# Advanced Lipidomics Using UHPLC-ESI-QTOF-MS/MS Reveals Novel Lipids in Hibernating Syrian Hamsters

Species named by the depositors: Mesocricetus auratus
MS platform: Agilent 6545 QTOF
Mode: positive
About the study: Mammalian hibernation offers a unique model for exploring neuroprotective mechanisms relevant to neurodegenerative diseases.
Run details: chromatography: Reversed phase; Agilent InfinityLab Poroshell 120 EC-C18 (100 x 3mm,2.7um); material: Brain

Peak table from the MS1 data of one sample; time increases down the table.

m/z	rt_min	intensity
507.379	2.70	4.4e2
620.392	2.72	1.8e3
678.434	2.72	1.1e3
494.323	2.72	6.6e2
414.368	2.74	5.1e2
184.170	2.74	4.9e2
506.386	2.74	4.7e2
360.361	2.74	4.6e2
652.415	2.76	6.5e2
672.388	2.76	6.3e2
676.417	2.76	5.5e2
138.128	2.76	4.9e2
650.403	2.76	7.4e2
414.265	2.76	4.4e2
162.112	2.76	4.4e2
530.324	2.77	5.5e2
659.404	2.77	4.5e2
311.258	2.78	1.1e3
369.312	2.78	9.3e2
608.390	2.78	1.7e3
564.328	2.78	5.9e2
413.303	2.78	5.5e2
647.406	2.79	1.7e3
449.373	2.79	6.7e2
439.342	2.79	6.4e2
477.365	2.79	6.1e2
395.305	2.80	1.6e3
405.332	2.80	1.1e3
626.305	2.80	1.0e3
399.323	2.80	1.0e3
648.286	2.80	8.4e2
529.384	2.80	7.7e2
699.371	2.80	6.8e2
488.358	2.80	6.6e2
662.300	2.80	6.3e2
493.315	2.80	5.6e2
589.350	2.80	4.7e2
489.364	2.80	4.5e2
640.319	2.81	1.0e3
578.345	2.81	6.2e2
681.449	2.81	5.0e2
666.434	2.85	1.4e3
632.316	2.85	1.3e3
758.410	2.85	5.5e2
660.422	2.86	1.4e3
624.351	2.86	7.1e2
634.408	2.86	5.0e2
668.389	2.86	4.7e2
499.409	2.86	4.7e2
410.324	2.86	4.6e2
508.303	2.86	8.3e2
357.310	2.86	5.6e2
524.272	2.87	1.2e3
692.449	2.87	9.2e2
730.393	2.87	8.9e2
592.324	2.87	7.8e2
623.317	2.87	6.1e2
462.291	2.87	5.2e2
836.528	2.87	4.8e2
377.328	2.87	4.8e2
583.328	2.87	1.7e3
566.346	2.87	7.2e2
622.372	2.88	7.5e2
383.334	2.88	5.9e2
690.431	2.88	4.9e2
634.372	2.88	4.4e2
483.379	2.89	2.0e3
323.269	2.89	1.6e3
325.285	2.89	6.6e2
411.321	2.89	5.1e2
254.138	2.89	4.4e2
820.532	2.90	4.7e2
447.309	2.90	4.4e2
654.434	2.91	9.1e2
592.259	2.91	7.0e2
673.420	2.91	6.8e2
570.277	2.91	9.8e2
473.373	2.91	8.0e2
548.296	2.92	1.9e3
562.359	2.92	5.8e2
504.308	2.92	5.5e2
522.319	2.92	5.2e2
484.381	2.93	1.2e3
510.355	2.93	9.7e2
608.356	2.93	6.7e2
425.368	2.93	4.3e2
410.374	2.93	7.5e2
299.269	2.93	5.0e2
721.505	2.93	4.5e2
651.442	2.94	2.0e3
256.263	2.94	4.8e2
485.390	2.94	4.5e2
228.195	2.94	4.4e2
604.361	2.94	1.3e3
493.341	2.94	5.7e2
722.503	2.95	4.7e2
282.279	2.96	1.2e3
536.335	2.96	5.8e2
704.446	2.96	4.4e2
646.368	2.97	4.5e2
624.387	2.98	1.5e3
571.460	2.98	5.0e2
250.143	2.98	4.3e2
736.446	2.98	4.5e2
557.445	2.98	4.4e2
431.349	2.99	1.1e3
471.288	2.99	9.8e2
449.359	2.99	5.4e2
287.207	2.99	4.4e2
652.445	2.99	7.7e2
625.390	2.99	6.5e2
403.307	3.00	9.9e2
594.377	3.00	5.4e2
415.320	3.01	1.8e3
456.285	3.01	4.2e2
552.363	3.01	4.2e2
112.095	3.02	4.9e2
369.311	3.02	1.1e3
461.286	3.02	9.4e2
138.128	3.02	5.6e2
682.407	3.02	5.5e2
186.912	3.02	4.5e2
439.318	3.03	8.4e2
165.055	3.03	4.9e2
416.348	3.03	1.8e3
384.296	3.03	4.7e2
510.355	3.05	1.7e3
409.326	3.05	1.8e3
638.367	3.05	1.3e3
506.324	3.05	6.9e2
706.464	3.05	6.5e2
636.386	3.05	6.1e2
431.314	3.05	4.4e2
595.202	3.06	1.4e3
596.203	3.06	9.0e2
537.148	3.06	6.0e2
519.139	3.06	5.0e2
419.301	3.07	1.8e3
556.174	3.07	1.4e3
454.347	3.07	8.2e2
511.356	3.07	7.4e2
597.201	3.07	6.1e2
441.283	3.07	6.1e2
648.388	3.07	4.6e2
676.454	3.08	7.6e2
708.489	3.08	6.4e2
460.281	3.08	6.1e2
708.445	3.08	5.2e2
443.350	3.08	4.9e2
182.164	3.08	4.3e2
566.345	3.09	1.8e3
580.360	3.09	1.5e3
423.336	3.09	1.2e3
588.327	3.09	5.2e2
792.570	3.09	4.6e2
849.564	3.09	4.4e2
552.365	3.09	1.1e3
403.320	3.09	1.1e3
680.415	3.09	6.9e2
545.415	3.09	6.4e2
425.302	3.09	5.0e2
664.453	3.10	1.7e3
618.376	3.10	8.2e2
698.364	3.10	7.4e2
806.553	3.10	5.4e2
520.333	3.10	5.0e2
602.343	3.10	4.9e2
325.285	3.10	4.6e2
595.372	3.13	1.3e3
511.399	3.13	7.4e2
458.328	3.13	4.4e2
682.420	3.13	4.4e2
609.387	3.13	1.9e3
694.429	3.13	1.2e3
176.139	3.13	5.0e2
439.343	3.13	4.9e2
412.388	3.13	4.7e2
184.170	3.13	4.6e2
468.309	3.13	4.4e2
439.382	3.14	7.2e2
551.336	3.14	5.6e2
686.438	3.14	6.4e2
440.313	3.14	5.1e2
695.431	3.16	4.8e2
413.339	3.16	6.5e2
519.402	3.16	5.9e2
435.266	3.16	5.0e2
308.294	3.17	9.7e2
286.274	3.17	1.5e3
401.343	3.17	6.2e2
666.466	3.17	4.7e2
834.514	3.17	4.3e2
269.258	3.18	1.3e3
765.419	3.18	6.6e2
226.253	3.18	5.5e2
358.342	3.18	1.3e3
359.340	3.18	8.4e2
878.537	3.18	7.5e2
537.367	3.18	6.0e2
425.366	3.18	4.3e2
652.382	3.20	1.3e3
313.284	3.20	8.0e2
178.123	3.20	5.2e2
652.417	3.21	1.0e3
396.346	3.21	8.1e2
638.402	3.21	6.8e2
164.128	3.21	5.6e2
341.304	3.21	5.1e2
564.361	3.21	5.1e2
464.314	3.22	1.8e3
475.279	3.22	1.0e3
497.261	3.22	5.4e2
810.528	3.22	4.4e2
380.334	3.23	9.3e2
366.312	3.25	1.8e3
559.396	3.25	6.7e2
344.280	3.25	5.0e2
690.398	3.25	4.6e2
427.389	3.25	4.3e2
760.475	3.25	5.1e2
439.319	3.26	1.5e3
592.396	3.26	5.3e2
861.531	3.26	4.6e2
396.309	3.26	4.3e2
399.324	3.26	1.3e3
559.431	3.26	7.9e2
545.422	3.26	4.3e2
546.352	3.28	5.9e2
817.575	3.28	5.9e2
588.366	3.28	5.8e2
526.379	3.28	5.3e2
561.419	3.28	4.4e2
596.355	3.29	7.5e2
354.336	3.29	6.5e2
844.532	3.29	1.1e3
678.469	3.29	1.1e3
341.264	3.29	8.7e2
850.578	3.29	7.3e2
610.373	3.29	5.5e2
367.316	3.30	6.2e2
490.373	3.30	5.3e2
924.014	3.30	4.8e2
666.437	3.30	4.7e2
464.358	3.31	2.0e3
388.317	3.31	5.8e2
409.371	3.31	4.4e2
427.303	3.32	9.2e2
582.341	3.32	5.4e2
620.357	3.32	5.1e2
537.367	3.32	4.9e2
688.453	3.32	4.8e2
480.309	3.33	7.5e2
864.556	3.33	5.5e2
437.303	3.33	5.1e2
432.346	3.33	4.8e2
449.303	3.34	1.4e3
471.289	3.34	7.6e2
433.331	3.34	6.1e2
622.370	3.34	4.9e2
385.357	3.35	1.4e3
822.548	3.35	9.1e2
862.541	3.35	7.8e2
722.503	3.35	6.3e2
718.429	3.35	5.9e2
367.332	3.35	4.3e2
438.379	3.37	2.0e3
818.590	3.37	1.3e3
295.274	3.37	1.3e3
566.381	3.37	1.1e3
348.287	3.37	6.4e2
504.307	3.37	5.9e2
497.424	3.37	5.8e2
476.357	3.37	5.3e2
834.584	3.39	1.5e3
339.300	3.39	1.0e3
662.406	3.39	5.3e2
663.452	3.39	4.7e2
473.324	3.39	4.6e2
454.389	3.40	8.8e2
587.427	3.40	6.3e2
676.420	3.40	4.4e2
727.600	3.41	1.0e3
592.362	3.41	4.6e2
680.459	3.41	4.3e2
712.487	3.41	4.3e2
666.441	3.41	4.3e2
353.266	3.41	1.5e3
661.419	3.41	9.0e2
331.284	3.41	7.6e2
164.928	3.41	6.7e2
828.533	3.41	5.5e2
369.240	3.41	5.2e2
370.368	3.41	4.9e2
475.391	3.42	1.1e3
393.329	3.42	5.8e2
796.532	3.42	5.2e2
328.320	3.42	4.3e2
860.528	3.43	1.2e3
624.351	3.43	5.6e2
792.537	3.43	4.9e2
742.465	3.44	1.3e3
370.295	3.44	6.8e2
377.266	3.44	4.8e2
716.414	3.44	4.7e2
744.479	3.44	4.7e2
620.354	3.45	8.0e2
350.305	3.45	5.5e2
588.329	3.45	5.4e2
637.421	3.45	4.7e2
618.376	3.45	1.4e3
636.388	3.45	7.6e2
493.398	3.45	7.3e2
554.344	3.45	6.8e2
654.398	3.45	5.2e2
286.275	3.46	1.0e3
604.361	3.46	9.6e2
700.453	3.47	9.4e2
344.315	3.47	7.7e2
287.207	3.47	5.2e2
294.206	3.47	5.1e2
624.394	3.47	4.3e2
392.327	3.48	1.7e3
816.573	3.48	1.2e3
686.403	3.48	9.7e2
833.571	3.48	6.9e2
628.356	3.48	6.8e2
648.423	3.48	6.5e2
367.322	3.48	5.5e2
585.476	3.48	4.8e2
562.350	3.48	2.0e3
620.402	3.48	1.6e3
552.303	3.48	1.3e3
339.290	3.48	5.6e2
558.424	3.48	4.9e2
650.404	3.48	4.9e2
602.342	3.50	8.1e2
840.560	3.50	4.4e2
379.282	3.50	4.3e2
842.517	3.51	9.5e2
397.343	3.51	7.5e2
672.524	3.51	4.5e2
545.424	3.51	4.4e2
675.434	3.52	1.7e3
394.352	3.52	1.3e3
401.345	3.52	5.0e2
541.450	3.52	4.9e2
688.519	3.52	4.5e2
700.420	3.53	1.2e3
617.382	3.53	6.8e2
397.298	3.53	5.7e2
606.379	3.53	4.5e2
832.568	3.55	1.2e3
325.285	3.55	9.4e2
327.301	3.55	9.0e2
429.252	3.55	6.4e2
679.473	3.55	5.9e2
513.420	3.55	5.5e2
836.593	3.55	4.8e2
172.115	3.55	4.6e2
691.529	3.56	1.7e3
790.557	3.56	1.3e3
411.310	3.56	8.1e2
683.544	3.56	8.0e2
435.266	3.56	7.3e2
749.477	3.56	7.2e2
239.238	3.56	6.9e2
464.314	3.56	6.7e2
608.290	3.56	6.5e2
540.378	3.56	5.7e2
820.531	3.56	5.6e2
182.165	3.56	5.6e2
333.296	3.56	4.5e2
369.240	3.57	1.2e3
726.603	3.57	8.6e2
762.526	3.57	4.9e2
572.451	3.57	4.5e2
636.423	3.59	1.2e3
644.393	3.61	6.7e2
450.346	3.61	5.2e2
665.459	3.61	4.9e2
373.354	3.62	7.0e2
283.274	3.62	6.5e2
650.438	3.62	1.3e3
385.346	3.62	5.7e2
819.593	3.62	5.7e2
732.492	3.63	4.5e2
793.539	3.63	4.3e2
571.430	3.63	5.6e2
689.453	3.64	6.7e2
688.454	3.65	7.0e2
105.029	3.65	4.9e2
530.322	3.66	1.1e3
814.521	3.66	5.1e2
552.303	3.66	4.7e2
428.376	3.66	4.3e2
506.388	3.66	4.3e2
375.313	3.66	7.4e2
776.542	3.66	5.1e2
594.376	3.67	1.8e3
788.542	3.67	1.2e3
